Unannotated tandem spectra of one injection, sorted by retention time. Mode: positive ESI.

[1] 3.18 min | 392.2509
392.2471;100
377.9087;16
356.8397;16
354.8725;15
351.8647;18
348.8660;17
340.9272;18
337.8951;16
336.2216;15
334.2213;15
332.8765;19
330.8933;15
327.6972;18
324.9157;16
320.7062;16
319.8799;18
318.6958;23
310.8784;16
309.1754;21
307.7668;19
301.9120;19
299.1830;16
296.2001;18
273.9820;14
266.9063;18
254.8849;20
239.1015;16
230.1277;14
217.1355;15
204.1452;17
172.1066;16
167.0360;18
157.1372;15
144.1040;18
136.0806;17
113.1112;16

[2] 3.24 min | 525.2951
525.2877;100
517.8911;14
508.8458;14
507.8497;12
487.8859;19
486.0853;13
447.1917;11
428.8536;14
426.8489;16
416.8510;20
413.7889;20
407.3490;29
407.1964;20
397.1908;21
395.2101;19
392.9188;14
389.8596;20
388.8425;23
388.3757;14
381.8069;22
380.9247;30
378.3228;17
373.8729;19
371.8400;18
366.8717;22
359.3743;19
359.2385;17
358.9104;17
328.8620;17
317.1664;13
315.1635;19
308.8536;15
305.8844;17
278.6996;16
168.9801;13
120.0815;17

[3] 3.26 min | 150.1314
150.1302;10
146.8775;8
136.8711;6
136.1112;9
135.1049;100
134.9431;9
134.0975;67
121.0919;12
121.0863;15
120.9204;7
120.0827;16
118.0641;7
116.9316;5
115.0561;9
113.9658;5
108.0864;10
103.0505;4
99.9748;10
84.0023;5

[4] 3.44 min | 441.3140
383.3564;11
375.0669;8
367.7873;10
350.8689;10
345.9914;12
340.8596;13
336.8608;8
333.3452;11
327.8812;9
322.8985;10
318.8488;11
311.2226;9
305.8219;8
293.9294;9
290.9312;8
289.9035;12
283.0925;8
281.9050;9
270.8518;12
263.9333;9
259.1027;8
258.8753;9
230.9225;10
229.1536;24
225.9296;11
214.1772;22
214.1598;8
213.1588;66
212.1296;9
189.9313;9
186.1679;10
185.1664;100
185.1186;8
152.9938;8
116.0706;26
95.0620;9

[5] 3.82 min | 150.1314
150.1302;24
136.1100;17
135.1054;100
134.9387;13
134.1198;13
134.0983;68
122.0976;9
121.9404;9
120.0818;25
118.0752;6
116.9329;8
107.0752;7
106.0673;16
95.0680;8
93.0684;9
92.0574;7

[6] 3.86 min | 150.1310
150.1295;17
138.9511;5
136.9340;5
136.1068;19
135.1043;100
134.9444;6
134.0974;67
121.0851;5
120.9642;7
120.0823;9
119.0740;7
116.9328;6
115.0583;5
104.0469;6
104.0104;8
103.0607;9
100.9602;7
94.0866;7
93.0548;5

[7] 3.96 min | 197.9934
195.9046;13
194.9890;11
179.9910;14
176.9806;33
174.9735;66
170.8767;5
168.9678;9
161.9536;15
158.9689;34
157.9605;19
156.9636;68
153.9703;16
152.9560;24
150.9547;15
146.9718;10
143.9523;14
140.9632;100
140.1785;6
139.9948;7
139.9531;17
138.9551;47
134.9436;15
130.9848;10
127.0719;13
123.1453;4
122.9500;57
121.9403;11
120.9563;37
118.9590;18
114.9602;15
114.9197;10
108.9406;14
106.9639;8
105.0359;17

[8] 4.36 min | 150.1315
136.1117;11
135.1053;100
134.0972;34
133.0864;6
132.0827;6
124.0126;5
121.0979;4
120.0821;11
119.0784;4
111.0655;5
107.0741;5
106.0654;5
103.0587;5
94.0693;6

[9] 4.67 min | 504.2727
496.7748;23
496.2742;27
488.2883;39
487.2604;24
486.3446;31
486.2502;100
470.2543;32
468.2400;34
467.5092;32
460.2483;27
452.2862;26
448.5483;23
423.1241;27
421.0307;36
415.7794;36
404.6947;27
399.9525;28
390.1941;35
389.0902;37
370.8931;34
365.2195;27
359.2539;38
355.2554;27
343.1895;33
342.1928;29
341.1040;38
334.9424;34
291.9675;31
264.1825;23
229.1689;35
212.1442;37
162.0270;36
151.0359;28
144.0144;35
107.0874;25

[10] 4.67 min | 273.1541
254.2062;35
253.1396;56
244.1319;100
235.1258;47
231.1408;64
226.1214;73
222.1394;85
216.0988;34
213.1268;30
204.1283;34
191.0905;37
190.0877;39
161.1348;28
159.1163;42
113.9866;66
107.0870;93
105.0719;66

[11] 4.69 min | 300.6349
295.1314;19
283.8696;19
264.1369;20
262.1389;18
253.1343;41
245.1181;20
244.1329;100
243.0983;19
242.9791;19
235.1277;57
231.1404;18
222.1340;21
220.8817;20
218.0954;18
214.1050;19
209.0997;20
206.1112;21
206.1003;22
203.0823;19
197.0425;19
192.9435;18
189.0435;19
185.9018;20
162.9452;21
160.1199;20
139.9969;22

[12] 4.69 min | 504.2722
504.2652;100
502.5043;10
502.3169;9
492.7994;11
491.0074;11
488.2903;10
486.2467;22
443.1522;12
442.8464;11
442.2728;11
439.1561;12
432.8522;15
414.8542;9
408.8928;13
396.9012;13
385.3810;10
382.8653;11
368.8794;8
366.8182;10
365.8507;16
360.8320;14
357.8705;11
340.8978;8
339.6900;14
339.2536;9
334.8582;10
331.2191;11
329.2409;8
328.0179;11
327.3442;13
325.8589;10
295.1451;12
292.8845;11
212.1468;10
200.0373;12
136.0666;10

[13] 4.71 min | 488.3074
476.2107;19
472.2625;16
471.2997;22
470.2867;100
467.8528;19
452.2732;17
431.2966;25
431.2663;18
424.8199;20
424.1843;17
418.3433;20
415.2351;22
404.9984;21
404.8102;19
388.8922;20
384.3970;25
381.8533;25
375.0010;16
354.8911;19
352.9704;21
352.1483;17
348.8844;17
342.2365;21
331.8822;17
312.9098;16
310.9204;17
294.8956;17
293.1482;18
292.8893;19
288.0560;23
274.0774;18
270.8679;21
256.0967;24
250.9381;18
218.9573;18
162.0242;16

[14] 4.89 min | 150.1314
150.1276;22
148.1079;8
146.0925;5
137.1111;6
136.1063;11
135.1057;100
134.0977;82
120.0815;24
119.0805;6
118.0685;4
116.9747;9
116.9295;7
116.0510;5
108.9074;5
106.0745;11
105.0542;8
104.0510;5
62.0470;5

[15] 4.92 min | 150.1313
150.1289;14
139.0684;4
138.9605;5
136.1092;19
135.1056;100
134.0978;59
133.0862;4
121.0868;4
120.0818;35
118.0641;5
117.0672;6
116.9294;4
114.9537;5
109.0548;4
107.0779;9
104.0509;4
94.0653;4
91.0518;6

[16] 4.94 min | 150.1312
150.1290;6
148.1103;5
139.0615;4
138.9512;5
136.1073;14
135.1051;100
134.9455;12
134.0987;73
121.0827;6
120.0829;29
119.0833;5
118.0641;5
117.0694;4
116.9317;5
115.0541;5
110.9774;6
108.0829;5
107.0731;5
105.0705;5
104.0510;7
91.0576;10

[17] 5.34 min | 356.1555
347.6519;18
339.1674;16
320.8562;24
313.1504;27
311.0699;26
294.9061;28
293.0539;34
279.0413;24
277.0510;18
275.1250;100
275.0493;17
261.0364;26
228.0587;41
219.0460;19
203.0244;19
201.0026;21
200.0482;19
197.1301;18
194.0970;40
191.0411;22
177.0134;26
173.0296;20
168.0167;17
160.0068;17
158.9971;46
157.0825;17
156.0375;69
151.1117;16
147.0316;33
145.0336;16
140.9831;15
138.0331;17
135.1236;16
131.0018;41
121.1113;16
107.0849;16

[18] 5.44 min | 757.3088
714.3054;16
714.2604;13
713.3059;21
712.9207;11
712.2968;17
711.2783;17
663.0056;15
645.0349;12
614.6551;12
586.2025;11
551.2845;11
535.2723;12
495.2196;25
459.7745;12
456.1178;12
455.1110;86
439.0941;11
437.0903;57
400.0998;14
387.1808;10
381.0703;24
380.9833;12
379.1773;10
339.0634;23
334.9133;11
327.1574;14
322.0594;13
321.0483;100
316.1645;11
294.6874;11
293.0465;13
281.0771;15
231.0194;11
203.0238;13
123.9417;12
117.0931;16

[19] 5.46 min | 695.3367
686.1929;71
668.7832;43
613.7182;52
607.9683;88
603.8240;41
562.8631;59
561.8013;71
559.2711;46
541.2934;50
533.2684;100
527.8120;63
521.3531;36
504.1570;51
472.9815;40
451.6771;46
438.1939;79
376.8422;81
366.1596;75
359.1409;90
358.1346;66
357.6651;58
357.1523;93
356.1549;81
332.1765;49
321.0311;59
312.0168;59
288.9151;52
259.1926;48
218.1692;60
202.0778;65
187.1442;85
185.0050;75
173.1370;59
129.0469;43
119.0893;70
113.1007;78

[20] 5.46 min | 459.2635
459.2573;100
409.3402;10
379.0436;18
377.8009;7
376.8847;13
370.9622;9
365.8627;7
363.8935;9
360.2694;9
351.9921;15
349.2755;6
348.8367;6
346.9140;7
344.9078;9
334.8551;10
331.9299;9
331.8864;11
325.3566;9
315.0685;9
314.1013;11
313.9497;12
306.9926;12
297.1970;8
285.1322;9
279.9305;6
278.9092;8
274.8956;12
269.9193;9
263.1937;8
261.1475;7
185.0375;12
183.1177;8
156.0665;7
140.0678;8
138.0636;10
115.0733;13

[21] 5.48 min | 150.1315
150.1305;9
136.1100;17
135.1054;100
134.0977;44
122.1062;4
121.0888;4
120.0816;27
106.0677;8
92.0669;5

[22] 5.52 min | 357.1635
333.2467;16
333.1623;20
316.1615;12
315.1617;47
311.0653;57
293.0565;100
277.1319;18
276.1310;99
275.0414;25
267.1227;18
237.0604;19
237.0190;12
230.9278;15
228.0586;39
219.0551;42
205.0449;12
201.0080;21
200.0412;12
195.1036;55
191.0388;24
185.0117;12
183.0458;15
182.0351;21
177.0059;12
173.0157;28
170.0809;22
159.1212;20
158.9978;34
156.0378;66
151.1116;16
147.0306;48
131.0040;34
127.0399;13
119.0867;34
105.0682;20
95.0841;12

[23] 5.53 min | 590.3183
588.3762;18
572.3044;13
504.2813;27
503.2759;87
487.2874;11
486.2682;24
485.2654;38
447.2101;12
424.1732;13
423.3095;16
418.3384;11
418.2894;41
406.3046;23
405.2995;100
388.2975;15
387.2898;17
332.2650;29
331.2645;66
313.2517;12
303.2736;16
289.2207;20
260.0586;12
247.2103;11
242.0480;11
223.1660;16
201.1621;12
186.0729;11
186.0168;14
185.0752;17
184.0751;59
179.1428;40
175.1494;12
173.0227;29
159.1143;11
106.0514;20
98.9867;19

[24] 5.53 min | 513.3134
493.2506;24
435.1163;29
412.8494;28
362.3877;29
353.4234;24
350.2839;36
330.8465;27
327.2833;24
324.1191;29
289.1349;24
267.1179;30
259.2092;29
243.1406;27
241.1947;25
218.2191;29
204.1425;29
199.1535;26
187.1495;29
185.1281;30
184.0743;100
175.1505;27
173.0950;26
172.1198;26
171.1239;46
166.1337;24
161.1335;43
147.1149;57
146.9886;26
143.0892;25
135.1217;34
124.9985;24
121.1000;29
119.0915;29
111.0801;28
107.0874;29
105.0705;30

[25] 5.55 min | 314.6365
303.2641;32
299.9133;20
294.9092;19
283.1661;21
280.1235;17
271.1180;49
268.9130;16
267.9153;16
262.1114;58
261.1114;71
252.1315;35
252.1068;61
251.1307;16
250.9487;17
249.9054;17
248.2136;21
243.1064;16
236.1687;17
234.1125;17
231.9549;19
230.9618;21
228.9767;21
224.8924;19
221.0711;17
216.9186;17
216.0724;18
210.9709;42
192.9597;38
184.0775;18
179.1446;45
172.9468;24
162.9481;21
154.9455;86
145.0167;16
136.9315;100
123.0856;16

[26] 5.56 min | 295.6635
275.0537;20
263.2031;18
261.9132;21
261.2245;29
251.9198;16
251.0771;16
249.0787;21
243.9108;21
242.9017;19
236.1657;21
229.9950;18
216.1075;21
214.9154;33
193.1676;17
189.1668;19
186.9236;19
185.0773;17
184.0745;60
183.1014;19
179.1460;46
179.1056;23
177.1295;22
175.1486;19
175.1196;22
154.9595;18
140.9181;20
136.0110;26
135.0796;39
131.0918;18
123.0834;17
118.0036;19
116.9359;16
107.9748;19
105.1092;18
104.1086;100
98.9843;19

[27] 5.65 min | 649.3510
647.1643;22
608.7533;31
604.5280;22
582.7670;29
574.3373;22
573.7603;27
562.7778;31
541.2468;24
533.9607;22
531.2004;28
530.1689;33
525.2133;25
524.7391;31
523.2220;30
515.8599;32
510.8188;24
510.2798;27
509.7803;24
505.9009;20
490.8005;22
487.3026;22
475.7857;39
472.7778;31
438.1931;34
437.1867;100
430.9707;35
423.3081;25
421.8149;30
411.1458;19
370.2340;22
363.1571;29
347.0843;31
311.1489;32
303.1099;44
135.0079;40
133.0840;22

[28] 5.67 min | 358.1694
320.9560;20
320.8775;17
319.7769;22
312.8866;17
311.0623;22
306.1526;19
300.9171;19
299.9065;19
293.0542;35
279.0387;24
277.1393;87
260.9158;18
259.1315;17
237.0622;33
233.0443;17
228.0577;77
220.9321;17
219.0586;21
219.0235;22
202.9528;17
201.0089;28
200.0543;19
191.0382;21
189.0464;24
185.0400;22
182.0366;22
170.9963;30
170.0348;17
162.0903;17
158.9977;26
156.0357;100
152.0206;18
150.0274;18
147.0299;55
143.0106;19
110.1111;25

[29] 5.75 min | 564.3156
564.3161;23
506.2411;16
505.9503;8
505.2313;56
466.8237;10
427.3017;11
424.4883;8
399.2484;10
384.2533;8
382.2497;9
381.2392;58
378.3348;11
361.2741;8
359.2585;32
341.1775;9
314.1436;10
312.2910;11
253.1407;8
191.0548;9
190.1371;8
184.0803;11
176.9919;12
174.1335;10
161.1391;8
148.9835;14
146.9837;100
133.1083;14
131.0007;11
130.0753;12
129.0559;18
123.0863;16
121.0978;9
109.0985;10
105.0685;9
104.1062;10
91.0614;11

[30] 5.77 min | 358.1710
358.1686;72
335.1910;20
318.1744;29
317.1883;19
315.1147;25
313.1484;19
311.0714;27
309.3791;21
306.9057;17
297.0669;19
293.0560;66
277.1392;100
273.9134;19
272.8900;18
268.9690;20
263.9047;18
243.2124;17
233.0311;18
228.0559;48
227.0570;17
219.0528;20
217.0597;17
215.0676;20
209.0513;18
205.1250;17
196.1062;20
196.0803;18
194.0540;22
191.0175;19
182.0282;22
170.9992;17
147.0298;26
131.0009;23
119.0829;19
105.0849;17
93.0856;18

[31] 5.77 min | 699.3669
697.4109;57
635.2020;54
633.2050;51
629.2723;53
603.1547;58
595.1802;67
579.1893;81
570.2343;58
565.7732;58
560.7173;63
539.9380;58
534.2742;53
533.2868;69
526.3640;56
456.0062;57
455.1736;51
443.1029;100
435.2082;63
420.1897;68
419.2037;63
374.9865;61
369.2319;57
367.0097;60
364.1900;90
363.1956;71
358.6661;76
337.2596;56
337.0184;90
325.1164;60
295.0637;65
293.0672;61
275.1235;79
261.0641;75
231.1377;72
140.1386;51
111.0132;51

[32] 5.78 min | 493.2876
424.8372;14
414.2795;11
405.2600;31
384.8427;14
369.3732;13
365.0030;17
357.1975;12
333.2427;12
329.9568;11
319.1903;14
294.1583;12
293.0568;10
279.0090;11
270.9438;13
261.0800;13
252.9255;14
241.1959;12
229.0847;11
222.1319;10
193.0821;11
185.0770;13
184.0741;100
174.1388;15
161.1306;11
157.1000;11
155.0885;11
147.1166;22
145.0984;11
137.0925;13
133.1025;12
129.0583;15
128.0609;15
103.0385;13
101.0243;16
97.0888;11
91.0544;13

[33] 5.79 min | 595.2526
549.2442;21
520.9897;15
455.8232;21
442.8471;16
403.1901;17
392.2057;19
355.8560;18
320.2685;14
315.1683;34
314.1494;23
313.1491;73
311.0688;29
297.1662;14
294.0493;16
293.0541;100
276.0451;14
275.0446;36
263.0646;22
237.0262;14
235.0479;14
227.0140;15
219.0200;28
217.0379;17
213.1135;25
209.0109;13
205.0365;15
201.0072;49
199.0304;28
191.0230;29
189.0056;16
178.0217;18
177.0147;17
158.9959;14
135.0068;16
131.0031;20
98.9788;14

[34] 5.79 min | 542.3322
540.3817;9
540.2783;8
527.8989;8
525.3278;10
524.3214;8
509.9020;8
506.7701;9
457.4945;9
452.3542;8
424.9725;9
415.0576;10
410.9847;9
408.7768;10
408.0126;8
404.4948;10
395.4826;10
382.6712;10
369.9242;10
367.3984;11
366.2359;10
360.2657;8
351.1712;8
336.2624;14
330.9952;16
312.8857;10
259.1670;10
257.0440;10
185.0763;22
184.0743;100
173.0140;10
147.1142;8
146.9815;9
145.1008;9
130.9712;9
104.1092;30
95.0117;13

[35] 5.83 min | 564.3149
507.2380;12
506.2367;43
505.2339;100
503.3929;6
500.7085;5
500.2099;5
477.1865;5
461.2124;5
458.0861;4
442.4742;4
423.8161;5
412.1553;4
411.4566;6
408.1370;5
385.1432;5
382.2538;5
381.2406;9
359.2581;7
358.3830;5
350.9846;6
341.2252;5
341.1894;4
323.0774;6
291.1281;5
286.1680;6
254.1168;5
203.0067;4
176.9957;5
147.0803;4
146.9823;12
145.1007;7
135.0056;4
129.1124;5
118.0707;5
105.1156;5
104.1081;50

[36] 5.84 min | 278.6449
276.8920;28
273.1133;32
258.2257;25
246.9945;30
245.1091;35
228.9853;32
224.9346;27
218.9488;26
216.9646;30
213.9310;25
211.0527;27
198.9644;47
194.9384;42
192.9542;44
184.0733;99
183.9102;24
179.0897;26
171.0510;24
170.0115;29
166.0645;27
162.9493;73
161.9763;25
158.0342;60
156.0391;38
139.0309;55
138.0284;27
134.9434;26
131.0025;38
125.0000;56
112.9901;88
112.0176;30
109.1027;34
109.0320;24
105.0726;29
104.1067;100
98.9744;28

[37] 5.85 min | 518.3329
500.3150;7
458.2296;4
457.2282;21
425.8358;6
338.7112;4
324.2154;4
314.2736;4
311.2574;5
309.2312;4
244.0442;4
199.0379;4
186.0773;9
185.0773;8
184.0752;100
181.0201;6
146.9804;5
125.0012;7
105.1091;7
104.1085;46
95.0988;5

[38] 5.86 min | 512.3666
448.3621;43
429.2986;31
410.0081;34
408.3576;36
394.7115;29
382.7288;42
359.1855;42
311.2573;44
304.9730;32
292.9097;36
261.1470;35
260.0771;34
259.2051;60
241.1894;77
217.1617;31
215.1779;28
203.0591;32
195.0473;28
189.1256;36
179.1214;39
171.1181;30
161.1373;83
147.1163;58
135.1142;34
135.0818;33
133.1092;32
132.1012;33
119.0804;32
117.0693;28
107.0846;31
105.1132;29
105.0683;36
104.1085;100
102.9676;30
95.0852;36
91.0574;42

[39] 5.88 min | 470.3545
458.8486;13
452.3367;20
451.0678;11
432.8400;12
410.3592;11
403.9821;18
403.8622;12
398.9261;12
396.8380;14
395.3369;14
388.8583;10
383.3329;17
380.8898;10
366.2697;13
358.9143;18
355.8669;12
354.8839;11
350.8875;16
350.7943;15
332.8694;12
325.0943;16
322.1335;12
321.1235;13
311.9146;11
298.8734;13
287.0776;17
275.0735;18
237.1454;11
236.1482;100
218.1426;13
205.0619;11
200.0684;11
184.0791;10
158.9913;20
147.1165;15
144.1033;28

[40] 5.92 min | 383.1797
368.1958;15
367.1938;20
356.8588;16
325.8807;16
322.3980;16
321.0380;16
313.9530;15
311.0611;17
303.1437;24
302.1460;100
294.0557;21
292.8761;17
278.0821;24
273.1132;19
230.0524;19
228.0576;71
221.1199;30
219.0545;18
219.0258;20
214.9120;15
211.1568;16
191.0391;16
183.0476;24
182.0339;52
177.0113;17
176.8489;18
169.1070;15
166.0798;15
158.0242;16
157.0376;19
156.0332;29
148.0304;16
147.0308;53
99.0457;18
97.0319;38
95.0873;15

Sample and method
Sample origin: Acropora yongei
MS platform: maXis
Sample: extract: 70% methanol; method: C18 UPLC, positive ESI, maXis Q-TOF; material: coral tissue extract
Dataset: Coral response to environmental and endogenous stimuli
